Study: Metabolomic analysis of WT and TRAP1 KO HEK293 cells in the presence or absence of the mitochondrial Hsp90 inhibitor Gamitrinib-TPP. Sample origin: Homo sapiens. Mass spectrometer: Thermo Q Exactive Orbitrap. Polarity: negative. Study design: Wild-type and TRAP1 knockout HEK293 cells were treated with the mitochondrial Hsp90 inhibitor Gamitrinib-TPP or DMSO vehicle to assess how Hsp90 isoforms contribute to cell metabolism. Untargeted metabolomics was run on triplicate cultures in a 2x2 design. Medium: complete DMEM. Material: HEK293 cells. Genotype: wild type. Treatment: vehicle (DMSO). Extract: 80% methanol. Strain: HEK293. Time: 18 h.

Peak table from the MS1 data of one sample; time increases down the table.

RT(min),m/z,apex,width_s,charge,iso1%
10.53,523.029,5.1e4,7,-,-
10.53,445.107,4.9e4,5,-,-
10.53,419.996,4.6e4,5,-,-
10.53,260.980,3.8e4,20,-,-
10.53,217.019,3.4e4,7,-,-
10.53,122.033,3.0e4,13,-,-
10.53,104.035,2.7e4,16,-,-
10.53,566.996,2.6e4,6,-,-
10.55,466.124,4.5e5,10,1,17
10.55,405.119,4.1e5,6,-,-
10.55,165.019,1.9e5,14,-,-
10.55,499.052,1.9e5,7,-,-
10.55,131.957,1.4e5,5,-,-
10.55,80.965,1.3e5,7,-,-
10.55,159.066,1.1e5,20,-,-
10.55,155.071,9.6e4,12,-,-
10.55,401.130,8.6e4,8,-,-
10.55,140.072,6.8e4,18,-,-
10.55,191.020,6.4e4,8,-,-
10.55,184.061,6.4e4,30,-,-
10.55,154.015,6.4e4,19,-,-
10.55,325.125,5.9e4,9,-,-
10.55,433.974,5.5e4,7,-,-
10.55,231.088,4.9e4,12,-,-
10.55,771.076,4.6e4,6,-,-
10.55,815.039,3.8e4,11,-,-
10.55,117.031,3.7e4,16,-,-
10.55,173.046,3.0e4,19,-,-
10.57,273.000,3.1e5,20,-,-
10.57,319.006,2.8e5,12,-,-
10.57,217.038,1.7e5,19,-,-
10.57,190.039,1.7e5,11,-,-
10.57,215.022,1.4e5,11,-,-
10.57,161.057,1.2e5,14,-,-
10.57,232.065,1.2e5,10,-,-
10.57,216.088,1.0e5,10,-,-
10.57,321.003,9.9e4,8,-,-
10.57,406.902,9.6e4,8,-,-
10.57,194.049,9.6e4,7,-,-
10.57,115.004,9.4e4,46,-,-
10.57,198.018,9.2e4,11,-,-
10.57,192.036,8.4e4,6,-,-
10.57,192.052,6.3e4,10,-,-
10.57,318.011,6.2e4,20,-,-
10.57,217.930,5.9e4,5,-,-
10.57,190.072,5.7e4,22,-,-
10.57,347.075,5.4e4,5,-,-
10.57,580.973,3.8e4,6,-,-
10.59,130.062,4.0e5,7,-,-
10.59,161.065,8.8e4,11,-,-
10.59,364.889,7.0e4,10,-,-
10.59,182.969,5.5e4,8,-,-
10.59,178.978,4.8e4,7,-,-
10.61,477.956,6.3e4,11,-,-
10.61,269.014,5.7e4,8,-,-
10.63,125.004,4.2e5,13,-,-
10.63,159.984,2.9e5,12,-,-
10.63,197.973,2.6e5,16,-,-
10.63,132.886,2.2e5,11,-,-
10.63,161.981,1.5e5,8,-,-
10.63,239.925,1.4e5,26,-,-
10.63,346.891,1.2e5,6,-,-
10.63,248.979,1.0e5,15,-,-
10.63,108.920,8.4e4,18,-,-
10.63,260.918,7.4e4,14,-,-
10.64,257.925,1.7e5,16,-,-
10.64,277.931,1.1e5,14,-,-
10.64,176.981,1.0e5,18,-,-
10.64,255.938,1.0e5,18,-,-
10.64,462.056,4.1e4,8,-,-
10.66,72.943,4.5e5,18,-,-
10.66,89.970,2.9e5,13,-,-
10.66,384.077,2.7e5,9,-,-
10.66,434.893,2.7e5,15,-,-
10.66,286.978,2.7e5,20,-,-
10.66,356.915,2.3e5,15,-,-
10.66,379.909,2.1e5,9,-,-
10.66,347.103,2.1e5,12,-,-
10.66,238.985,2.0e5,20,-,-
10.66,240.982,1.7e5,9,-,-
10.66,197.940,1.7e5,17,-,-
10.66,249.109,1.6e5,13,-,-
10.66,355.919,1.5e5,12,-,-
10.66,259.921,1.5e5,11,-,-
10.66,433.896,1.5e5,9,-,-
10.66,74.940,1.3e5,12,-,-
10.66,439.876,1.2e5,8,-,-
10.66,357.916,1.2e5,14,-,-
10.66,162.843,1.1e5,14,-,-
10.66,668.035,1.1e5,7,-,-
10.66,793.057,9.9e4,6,-,-
10.66,484.879,9.9e4,7,-,-
10.66,302.928,8.0e4,14,-,-
10.66,281.101,5.7e4,11,-,-
10.66,396.006,5.3e4,13,-,-
10.66,356.983,5.0e4,6,-,-
10.66,381.000,4.8e4,8,-,-
10.66,256.935,4.3e4,6,-,-
10.66,271.012,4.3e4,8,-,-
10.66,265.991,4.1e4,8,-,-
10.66,355.984,3.9e4,6,-,-
10.68,286.070,4.5e5,14,1,20
10.68,195.976,4.0e5,18,-,-
10.68,134.895,3.4e5,34,-,-
10.68,236.078,2.4e5,12,-,-
10.68,316.097,2.3e5,8,-,-
10.68,318.077,2.2e5,13,-,-
10.68,380.906,2.2e5,19,-,-
10.68,236.114,2.0e5,9,-,-
10.68,390.886,1.9e5,20,-,-
10.68,436.890,1.4e5,11,-,-
10.68,235.931,1.4e5,20,-,-
10.68,358.912,1.3e5,13,-,-
10.68,125.946,1.2e5,15,-,-
10.68,316.902,1.2e5,12,-,-
10.68,337.125,5.1e4,6,-,-
10.70,197.958,4.3e5,19,-,-
10.70,193.979,3.7e5,15,-,-
10.70,326.065,3.5e5,12,-,-
10.70,80.975,2.6e5,20,-,-
10.70,290.088,2.6e5,13,-,-
10.70,199.001,2.6e5,18,-,-
10.70,440.872,2.2e5,19,1,43
10.70,158.046,2.1e5,19,-,-
10.70,275.935,2.1e5,13,-,-
10.70,233.935,1.9e5,20,-,-
10.70,435.893,1.4e5,11,-,-
10.70,328.062,1.2e5,7,-,-
10.70,200.951,1.1e5,8,-,-
10.70,84.045,1.1e5,7,-,-
10.70,106.923,8.4e4,12,-,-
10.70,359.168,5.7e4,9,-,-
10.70,278.938,5.6e4,16,-,-
10.70,101.072,5.4e4,13,-,-
10.70,305.064,5.2e4,14,-,-
10.70,92.009,4.0e4,11,-,-
10.72,259.016,4.3e5,13,-,-
10.72,253.942,3.9e5,19,-,-
10.72,87.973,3.3e5,13,-,-
10.72,328.963,2.7e5,21,-,-
10.72,277.051,2.6e5,13,-,-
10.72,220.938,2.2e5,20,-,-
10.72,379.101,1.8e5,12,-,-
10.72,335.902,1.7e5,20,-,-
10.72,334.913,1.7e5,22,-,-
10.72,182.035,1.7e5,8,-,-
10.72,565.000,1.6e5,17,-,-
10.72,82.972,1.3e5,11,-,-
10.72,245.114,1.3e5,15,-,-
10.72,396.064,1.2e5,8,-,-
10.72,330.481,6.2e4,8,-,-
10.72,167.837,5.6e4,21,-,-
10.72,91.967,4.9e4,7,-,-
10.72,278.929,4.2e4,11,-,-
10.74,218.941,3.4e5,20,-,-
10.74,344.075,2.1e5,13,-,-
10.74,72.993,1.9e5,24,-,-
10.74,439.055,1.8e5,6,-,-
10.74,475.959,1.6e5,11,-,-
10.74,330.959,1.3e5,21,-,-
10.74,202.971,1.2e5,19,-,-
10.74,71.013,1.2e5,6,-,-
10.74,136.892,1.1e5,27,-,-
10.74,360.087,5.0e4,9,-,-
10.76,145.043,3.8e5,7,-,-
10.76,145.082,3.8e5,11,-,-
10.76,145.077,3.4e5,11,-,-
10.76,145.037,3.3e5,13,-,-
10.76,236.928,2.8e5,20,-,-
10.76,145.089,2.6e5,12,-,-
10.76,173.968,2.3e5,16,-,-
10.76,128.010,2.3e5,211,-,-
10.76,145.086,2.3e5,15,-,-
10.76,261.013,1.8e5,12,-,-
10.76,199.954,1.7e5,20,-,-
10.76,241.922,1.4e5,5,-,-
10.76,128.048,1.2e5,14,-,-
10.76,223.039,1.1e5,13,-,-
10.76,188.068,1.0e5,13,-,-
10.76,386.921,1.0e5,7,-,-
10.76,169.834,7.7e4,15,-,-
10.78,226.986,4.2e5,12,-,-
10.78,224.988,3.9e5,11,-,-
10.78,352.014,2.6e5,8,-,-
10.78,241.005,2.5e5,14,-,-
10.78,315.905,2.3e5,19,-,-
10.78,407.976,1.8e5,9,-,-
10.78,146.866,1.4e5,22,-,-
10.78,246.057,1.2e5,32,-,-
10.78,497.014,9.6e4,7,-,-
10.78,130.039,7.9e4,20,-,-
10.80,134.944,2.1e5,23,-,-
10.80,292.104,1.9e5,13,-,-
10.80,218.995,1.3e5,13,-,-
10.80,142.038,1.1e5,15,-,-
10.80,409.973,1.0e5,6,-,-
10.80,243.002,9.8e4,9,-,-
10.80,395.145,9.6e4,8,-,-
10.80,164.012,8.6e4,13,-,-
10.80,351.098,4.2e4,7,-,-
